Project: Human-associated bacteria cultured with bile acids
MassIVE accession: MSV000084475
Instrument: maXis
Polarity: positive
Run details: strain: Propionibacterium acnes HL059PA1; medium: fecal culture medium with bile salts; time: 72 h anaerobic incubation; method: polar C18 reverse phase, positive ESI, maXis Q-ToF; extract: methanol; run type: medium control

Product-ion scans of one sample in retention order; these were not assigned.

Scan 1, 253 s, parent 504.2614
strong (>30%): 504.2646
medium (5-30%): 86.0967 169.0978 258.9079 268.1954 321.8338 342.8665 361.1898 420.1625 444.4675 447.2136 458.2581 479.7904 486.2603
weak (<5%): 204.9485 263.8831 276.8891 353.0185 367.1741 424.2626 451.1946 468.2488

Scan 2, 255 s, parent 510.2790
strong (>30%): 510.2826
medium (5-30%): 84.0444 120.0860 157.0164 159.0774 179.1026 188.0632 204.0821 245.8866 261.1381 273.0998 298.1231 314.8474 316.8878 323.0917 341.0486 382.8756 406.6971 419.7245 447.1019 474.2702 493.2771

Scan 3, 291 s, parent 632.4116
strong (>30%): 355.2624
medium (5-30%): 356.2668 373.2718 374.2776 431.2764 447.2412 465.2506 466.2574
weak (<5%): 245.1536 319.2397 337.2523 357.2725 428.2688 432.2789 448.2430 467.2549 483.2593

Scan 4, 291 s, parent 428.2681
strong (>30%): 355.2630
medium (5-30%): 245.1522 356.2664 411.2210
weak (<5%): 145.1019 147.1177 159.1175 199.1474 213.1654 247.1703 254.2039 259.1674 261.1852 337.2513 338.2624 357.2696 373.2676 374.2734 393.2156

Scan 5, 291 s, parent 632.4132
strong (>30%): 355.2626
medium (5-30%): 356.2654 357.2703 373.2728 431.2780 447.2429 465.2491 466.2555 483.2596
weak (<5%): 199.1499 213.1658 245.1525 337.2538 374.2786 429.2318 430.2357 432.2793 448.2493 484.2656

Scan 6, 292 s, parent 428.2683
strong (>30%): 355.2626
medium (5-30%): 147.1163 213.1617 245.1523 337.2562 356.2683 357.2677 411.2202
weak (<5%): 145.1006 159.1169 161.1327 185.1329 195.1385 199.1491 227.1459 227.1776 247.1666 254.2017 255.2066 273.1840 319.2425 373.2746

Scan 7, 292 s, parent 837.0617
strong (>30%): 431.2767
medium (5-30%): 373.2740 432.2805 449.2883
weak (<5%): 355.2628 433.2832

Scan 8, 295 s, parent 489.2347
strong (>30%): 80.9479 429.2284 431.2766 433.2365 447.2431 454.2630 465.2505
medium (5-30%): 159.1154 213.1647 233.0850 261.9487 320.2389 337.2429 360.1781 394.1368 411.2201 430.2367 432.2891 432.7267 453.2602 456.7513 483.2581

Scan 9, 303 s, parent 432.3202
strong (>30%): 76.0369 90.9759 145.1025 147.1186 163.1118 175.1472 187.1532 188.0346 224.1317 229.1654 229.1862 230.1637 247.1919 248.8867 257.1921 304.2005 310.2169 312.8735 323.2630 414.2664 414.3020 415.3011

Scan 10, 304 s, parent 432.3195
strong (>30%): 90.9728 120.0821 121.1030 134.0969 135.1195 149.1317 158.9633 159.1123 208.9383 213.1582 217.1982 226.8935 250.1461 273.1037 283.2029 315.7108 321.2686 322.2620 325.0959 367.0719 367.7372 377.3889

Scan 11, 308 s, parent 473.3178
strong (>30%): 273.1245 366.1259 454.2868
medium (5-30%): 134.0170 188.9048 200.9512 210.9940 212.0987 227.0105 232.9104 269.9342 288.8664 325.1896 332.8465 344.8225 396.2449 397.2744 409.0652 449.2643 456.3001 471.3220

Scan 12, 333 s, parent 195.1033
strong (>30%): 107.0492 135.0433
medium (5-30%): 95.0504 98.0604 108.0491 110.9768 130.8919 131.9298 136.0461 181.1037

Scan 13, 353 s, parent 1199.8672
strong (>30%): 415.2817
medium (5-30%): 416.2850 433.2922 807.5743 808.5778
weak (<5%): 417.2883 434.2956 809.5798

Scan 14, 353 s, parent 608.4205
strong (>30%): 357.2777
medium (5-30%): 358.2807 431.2452 432.2500 449.2575 450.2689 467.2671
weak (<5%): 95.0861 161.1325 163.1514 215.1831 247.1695 275.1972 339.2673 394.2624 403.7697 412.2714 412.7752 415.2831

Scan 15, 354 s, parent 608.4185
strong (>30%): 357.2789
medium (5-30%): 339.2659 358.2823 431.2454 432.2568 449.2576 450.2598 467.2662
weak (<5%): 163.1499 243.2107 247.1736 275.2037 321.2560 340.2754 359.2882 394.2657 403.2718 412.2703 412.7736 413.2391 415.2823 599.4126

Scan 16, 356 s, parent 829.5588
strong (>30%): 437.1926 437.2619 438.2672 829.5582
medium (5-30%): 415.2788 438.1989 825.5471
weak (<5%): 184.0749 416.2839 433.2968 439.2720 455.2759 757.5185

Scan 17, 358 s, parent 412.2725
strong (>30%): 357.2789
medium (5-30%): 119.0871 135.1191 147.1182 149.1344 175.1500 195.1353 215.1791 221.1533 247.1697 275.1994 358.2811 359.2852 395.2292 403.2698
weak (<5%): 121.1007 203.1811 204.1810 225.1618 250.1880 263.1999 339.2687

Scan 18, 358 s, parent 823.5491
strong (>30%): 823.5411
medium (5-30%): 231.1291 415.2804 431.2477 432.2602 437.1949 437.2595 449.2559 600.3673 627.3999 627.9025 628.9073
weak (<5%): 243.2096 274.0829 373.2362 416.2918 435.1526 450.2646 467.2711 507.2536 807.5239 821.9931

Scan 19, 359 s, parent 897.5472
strong (>30%): 851.5442 852.5317
medium (5-30%): 187.1452 212.1045 300.1218 320.6571 379.7111 415.2505 437.2662 456.2986 501.2439 505.2592 521.3054 524.1913 553.1944 573.2350 578.3040 734.8936 848.5368 852.5806 853.5429 893.5023

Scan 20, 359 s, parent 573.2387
strong (>30%): 437.2644 438.2633
medium (5-30%): 163.0013 298.9796 360.3230 416.2912 417.2914 431.2480 435.2477 437.3434 437.6857 439.2791 443.6993 456.2187 467.2808 500.7444 502.2412 505.2599 506.2621 541.2207 545.1682 571.3072

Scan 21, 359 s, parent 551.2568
strong (>30%): 437.2665 505.2521
medium (5-30%): 134.9962 158.9639 164.0001 198.1312 224.0439 239.1267 260.1646 371.2234 412.2146 433.2806 438.2663 439.2700 454.1997 455.2854 471.1963 491.2082 492.2213 507.2661 510.1936
weak (<5%): 216.0962

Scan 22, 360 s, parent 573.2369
strong (>30%): 437.2656 438.2655
medium (5-30%): 147.0161 180.1386 213.2347 223.1370 230.0157 358.2860 366.8699 419.2322 422.3820 437.1935 439.2664 444.3059 446.8718 449.2540 455.2705 478.2838 488.9711 505.2604 506.2526 517.2460

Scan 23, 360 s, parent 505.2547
strong (>30%): 437.2670
medium (5-30%): 193.9889 266.9046 280.1126 298.9072 304.8640 344.1696 413.2322 416.1693 430.2109 431.2463 438.2769 440.2660 445.2769 449.2508 450.2223 457.2483 459.2247 471.2167 478.2840 485.2262

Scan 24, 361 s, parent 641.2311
strong (>30%): 437.2635 505.2472
medium (5-30%): 90.9763 159.0929 162.0456 236.9987 245.1276 288.8929 308.2183 379.2422 416.2976 438.2664 455.2736 472.7973 487.3811 506.2347 509.0686 515.0997 533.2086 549.1659 563.3333 612.1622

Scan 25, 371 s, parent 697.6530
strong (>30%): 360.3234
medium (5-30%): 90.9785 193.0085 218.9379 222.8823 226.9513 264.9224 288.8977 294.9469 296.8810 302.8578 310.9235 350.9924 351.1835 356.2219 361.3275 381.3014 400.8969 420.8160 492.1464 562.9014 580.8257

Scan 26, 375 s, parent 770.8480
strong (>30%): 226.9513 437.1935 438.1930
medium (5-30%): 80.9471 90.9743 147.1161 158.9657 196.9365 200.9504 278.9113 294.9402 299.2301 362.9162 368.8923 391.8404 431.2822 458.8009 498.7723 661.2658 663.9781 734.8886 755.1421

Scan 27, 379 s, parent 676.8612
strong (>30%): 200.9519 336.9255
medium (5-30%): 90.9763 109.0997 128.9542 140.1155 153.1253 154.0880 184.8902 197.1268 202.9870 211.1004 216.9281 226.9466 280.8901 280.9171 322.9515 404.9137 437.2001 493.2647 608.9152 673.5278

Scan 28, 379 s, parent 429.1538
strong (>30%): 90.9762 158.9646 226.9502
medium (5-30%): 85.0835 109.0994 121.0278 156.9514 181.9481 208.1338 211.1028 217.1158 223.2247 225.8877 254.9153 264.2681 311.2939 313.1798 359.2203 364.1635 389.2462 410.3877 429.1512

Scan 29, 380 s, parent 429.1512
strong (>30%): 90.9762 158.9645 311.2968
medium (5-30%): 81.0692 107.9644 185.1523 202.1519 226.9515 231.0820 238.9290 274.1154 307.1501 309.9445 311.9663 312.3047
weak (<5%): 333.0697 427.3060

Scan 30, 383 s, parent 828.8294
strong (>30%): 184.0732
medium (5-30%): 86.0967 128.9506 158.9621 185.0779 200.9531 226.9491 284.9078 310.9243 336.9266 692.8667
weak (<5%): 136.0840 149.1351 264.2615 321.0040 334.9478 384.8645 420.8198 447.0608 514.7339 634.7954 668.7653

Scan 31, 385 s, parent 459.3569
strong (>30%): 459.3564
medium (5-30%): 139.1242 162.9387 175.0580 184.0752 184.8916 185.1309 200.9472 219.1718 229.2314 239.0784 300.8668 368.2058 443.1955 456.4543 457.3322

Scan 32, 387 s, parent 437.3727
strong (>30%): 81.0676 93.0652 110.0254 133.0989 140.9675 159.9803 184.8902 197.1692 222.1208 225.0485 287.2450 293.0955 299.2803 357.3324 367.3028 396.9991 410.3335 434.3571 435.3058
medium (5-30%): 163.1484 254.8914 261.1781

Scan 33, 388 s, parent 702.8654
strong (>30%): 184.0730 226.9520
medium (5-30%): 90.9753 91.9702 98.9865 99.0433 128.9551 158.9589 200.9484 226.8936 240.9222 294.8713 299.0626 360.3373 361.3252 365.1354 366.1345 384.8664 498.8211 517.3862 541.1598 565.4266

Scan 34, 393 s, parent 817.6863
strong (>30%): 184.0731
medium (5-30%): 86.0971 185.0765 226.9491
weak (<5%): 200.9505 815.5250

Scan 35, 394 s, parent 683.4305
strong (>30%): 683.4350
medium (5-30%): 118.9731 119.0862 132.9849 141.0718 158.9617 200.9491 212.1475 218.9157 264.9209 271.1495 280.9955 291.2285 368.2940 393.0196 412.8661 419.2107 425.7391 459.2125 480.8758 504.7992 641.9229

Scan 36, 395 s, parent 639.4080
strong (>30%): 200.9570 639.4019
medium (5-30%): 90.9760 95.0871 164.9397 184.8889 226.1770 226.9449 229.9345 263.8690 300.9418 302.9911 303.1924 305.1320 323.8694 334.1890 389.4519 390.7850 410.2678 463.2770 525.1230 636.4170

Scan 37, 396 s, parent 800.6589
strong (>30%): 184.0733 264.2688
medium (5-30%): 79.0538 123.0817 125.0003 158.9645 242.9230 252.2746 266.2857 282.2858 320.8650 326.9174 336.9308 351.2163 378.9113 602.5791 603.5912 604.5964 620.5878 741.5575 771.8551 792.4514

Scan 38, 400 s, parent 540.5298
strong (>30%): 200.9525
medium (5-30%): 256.2615 264.2732 320.8595 336.9252 537.3940 538.3952 540.5342
weak (<5%): 201.9544 226.8737 226.9483 250.2491 268.9297 268.9643 277.1611 283.2634 284.2986 311.3013 354.8188 361.1496 432.9726 509.2555

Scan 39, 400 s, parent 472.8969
strong (>30%): 200.9537
medium (5-30%): 90.9757 167.1087 197.9763 201.9678 218.9194 231.2436 251.1236 252.8779 300.8765 302.1701 310.9134 359.2487 381.2133 415.2993 469.4687
weak (<5%): 338.0684 357.1447 357.6952 471.3300

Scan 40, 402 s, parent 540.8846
strong (>30%): 200.9522
medium (5-30%): 90.9734 104.1048 109.0969 158.9666 207.0286 226.9532 253.2669 256.2656 257.2664 264.2658 283.2691 284.2975 294.8580 300.0655 311.2903 396.8104 538.4050 539.3815
weak (<5%): 123.0406 174.9486 430.8408

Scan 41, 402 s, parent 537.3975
strong (>30%): 200.9518
medium (5-30%): 90.9750 128.9538 158.9614 179.0686 195.1039 226.9472 256.2630 257.2635 264.2610 268.9926 283.2826 296.2935 299.1326 311.2956 317.2486 332.9791 335.0470 336.9286 355.0760 404.9131 447.2893

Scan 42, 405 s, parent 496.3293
strong (>30%): 90.9766 158.9649 226.9504 496.3242
medium (5-30%): 83.0595 149.1358 153.0983 171.0999 198.0750 226.8717 283.2643 361.1797 377.1801 437.2032 467.2586 493.2213 493.2744 493.3060 493.3987
weak (<5%): 312.8257

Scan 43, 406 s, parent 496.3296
strong (>30%): 90.9765 158.9635 226.9522 496.3334
medium (5-30%): 96.0886 140.9612 189.1684 200.9553 212.2388 213.2259 227.9529 239.0285 271.0368 294.8573 349.1310 368.7928 383.2216 418.9831 419.3081 437.1916 476.5190 478.9681

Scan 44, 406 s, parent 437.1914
strong (>30%): 184.8879 437.1962
medium (5-30%): 149.0587 159.0764 185.8902 190.0093 197.0105 252.8805 253.0822 293.1322 299.0164 367.1812 372.1566 379.1547 391.1923 391.2391 406.8763 409.0662 422.3907 434.2921 434.6760 435.1839

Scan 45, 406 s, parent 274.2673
strong (>30%): 88.0746 100.0758 106.0860 129.0668 159.1176 188.1138 212.2334 230.2490 254.2442 256.2643 272.2608

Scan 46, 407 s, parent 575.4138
strong (>30%): 575.4137
medium (5-30%): 137.0552 161.1178 200.9494 236.9931 239.1340 254.8984 258.9978 261.1855 306.8008 346.7927 347.2447 347.7879 369.1499 370.9521 400.1224 435.0287 439.2013 478.2978 519.3943 573.3562 573.4938

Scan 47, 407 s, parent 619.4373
strong (>30%): 477.9924 540.0087 558.0171 619.4364
medium (5-30%): 174.9525 181.0891 260.9645 269.9459 311.9487 331.9576 350.9596 351.9679 352.0272 353.9632 354.9343 360.3202 393.9806 413.9771 455.9826 463.7454 475.9866 541.0156

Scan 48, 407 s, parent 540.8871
strong (>30%): 200.9505
medium (5-30%): 158.9658 226.8762 256.2642 264.2675 283.2627 284.2964 311.2941 312.3005
weak (<5%): 123.0403 126.0559 184.8874 226.9592 252.8695 282.2772 314.3913 338.3413 360.8323 508.3681 538.4037 538.5115 539.3016

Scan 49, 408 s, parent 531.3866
strong (>30%): 283.2655 531.3818
medium (5-30%): 90.9763 151.1094 158.9634 182.0583 200.9422 217.0453 226.8705 260.1325 281.9206 284.2683 327.2259 329.2141 360.3247 371.2177 399.1799 494.2425 528.5135
weak (<5%): 190.9267 190.9663 284.6974

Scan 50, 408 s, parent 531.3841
strong (>30%): 283.2632 284.2652 531.3843
medium (5-30%): 90.9764 122.1105 122.9334 174.9625 190.9284 200.9598 226.9487 259.0162 267.8507 282.8825 285.2796 346.7847 346.8523 347.2831 363.2557 395.2050 455.2037 475.3362 529.5032

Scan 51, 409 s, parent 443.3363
strong (>30%): 443.3350
medium (5-30%): 128.9524 165.0498 173.1296 261.1313 308.9572 324.9915 341.1912 376.2940 403.2240 440.2104 441.3324
weak (<5%): 225.0473 301.0592 311.2815 381.2793

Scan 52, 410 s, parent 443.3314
strong (>30%): 443.3338
medium (5-30%): 128.9549 131.0839 175.0015 184.8923 250.2006 262.8728 325.9924 441.3435
weak (<5%): 191.0985 225.0384 309.1099 355.2009 357.0622 390.3025 441.3127

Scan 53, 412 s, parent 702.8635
strong (>30%): 226.9518
medium (5-30%): 90.9737 158.9649 184.0751 185.0784 200.9552 227.9533 294.8670 294.9387 362.8546 362.9279
weak (<5%): 164.9236 186.0752 264.2711 287.3607 367.2399 394.7788 430.9130 432.9184 525.3525 663.2800 699.5255

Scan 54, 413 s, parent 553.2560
strong (>30%): 553.2556
medium (5-30%): 419.1820 550.6295
weak (<5%): 80.9516 140.0692 149.0184 158.9636 200.9452 240.2399 254.2212 265.2802 277.1366 281.0017 281.1345 298.3488 313.1818 393.1379 405.1836 476.2849 495.2615 503.4358 551.6248

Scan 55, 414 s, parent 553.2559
strong (>30%): 553.2560
medium (5-30%): 419.1838 550.6321 551.6323
weak (<5%): 83.0608 117.0286 184.8913 226.9525 231.0916 238.9241 283.2585 298.9917 299.3476 301.2094 313.1802 351.1905 389.1858 420.1854 449.1557 537.3517 546.6365 551.3741

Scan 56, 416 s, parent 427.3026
strong (>30%): 90.9768 158.9633 427.3053
medium (5-30%): 127.1151 179.1093 184.8956 226.9505 301.1417 315.1270 357.1481
weak (<5%): 83.0855 93.0690 148.0783 167.1071 167.1430 185.1525 189.0159 193.1219 227.9511 246.2416 255.1305 326.1844

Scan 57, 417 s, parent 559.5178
strong (>30%): 559.5210
medium (5-30%): 90.9757 158.9678 200.9561 357.1482
weak (<5%): 83.0604 128.9554 206.1257 216.9214 217.9423 218.9222 221.0390 226.9482 240.8510 285.2869 285.9570 290.9619 298.2812 308.9416 310.9510 335.1878 358.1461

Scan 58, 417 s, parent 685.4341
strong (>30%): 685.4312
medium (5-30%): 118.0496 148.9543 174.9535 200.9435 216.9242 226.9530 264.2076 293.2080 313.2924 336.9249 347.2526 356.9920 358.1565 473.2998 500.1539 535.2684 552.2017 553.2419 641.1577 645.6017 683.4565

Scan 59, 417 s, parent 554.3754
strong (>30%): 226.9508 551.6351 554.3735
medium (5-30%): 111.1165 158.9632 191.0770 200.9555 215.1244 216.9164 251.1799 263.2011 284.8211 298.3059 299.3096 311.2977 313.1778 336.9312 381.1831 487.1049 552.3498 552.5740 552.6304

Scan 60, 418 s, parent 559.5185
strong (>30%): 559.5183
medium (5-30%): 128.9539 474.3490
weak (<5%): 90.9781 158.9611 184.8871 226.9492 226.9712 231.1376 237.1418 256.2577 304.8166 308.8904 310.8291 334.2478 352.9003 357.1488 358.1589 437.2575 460.2287 490.3564 556.3795

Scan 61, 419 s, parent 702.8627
strong (>30%): 226.9516
medium (5-30%): 90.9770 158.9631 184.0723 294.8671 362.8441 430.9114
weak (<5%): 120.0923 123.0397 227.9512 228.9596 271.0089 294.9378 295.0324 333.2230 362.9265 487.2914 498.8439 588.2468 592.2021 629.2651 663.9921

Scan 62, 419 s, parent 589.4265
strong (>30%): 589.4318
medium (5-30%): 90.9755 184.8906 193.1183 204.0454 226.9479 247.0242 250.1790 252.8753 268.9438 294.9525 313.2671 320.8369 344.9555 385.2632 389.3029 503.3865 505.2796 553.3594 554.3680 587.4300 587.4740

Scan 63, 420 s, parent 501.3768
strong (>30%): 90.9767 158.9638 184.8884 501.3786
medium (5-30%): 92.9826 160.9692 182.8950 226.9523 240.2302 252.8748
weak (<5%): 81.0689 91.9799 159.9725 167.0834 186.8906 294.8576 333.2761 435.2431 438.2607 438.8512 440.1076 499.3007

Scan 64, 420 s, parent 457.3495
strong (>30%): 457.3481
medium (5-30%): 102.0916 124.0881 184.8888 230.2516 455.2779
weak (<5%): 91.0164 182.9017 187.0758 225.1078 254.9817 271.2443 288.1288 391.2032 402.3112 437.3242 453.9991 455.2339

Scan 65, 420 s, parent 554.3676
strong (>30%): 216.9176 226.9507 311.2940 551.6283
medium (5-30%): 128.9550 138.0657 236.1298 252.2717 270.2377 300.1872 312.2964 313.1747 374.9048 415.2587 430.9189 437.2684 440.2811 487.1132 488.3307 519.5059 551.5499 552.6287

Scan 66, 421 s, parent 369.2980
strong (>30%): 369.2973
medium (5-30%): 85.0999 90.9760 110.1009 123.1165 125.0550 161.0198 184.8854 198.1181 200.9529 232.9241 235.1677 252.9254 277.0915 293.1622 302.2295 311.1167
weak (<5%): 135.1190
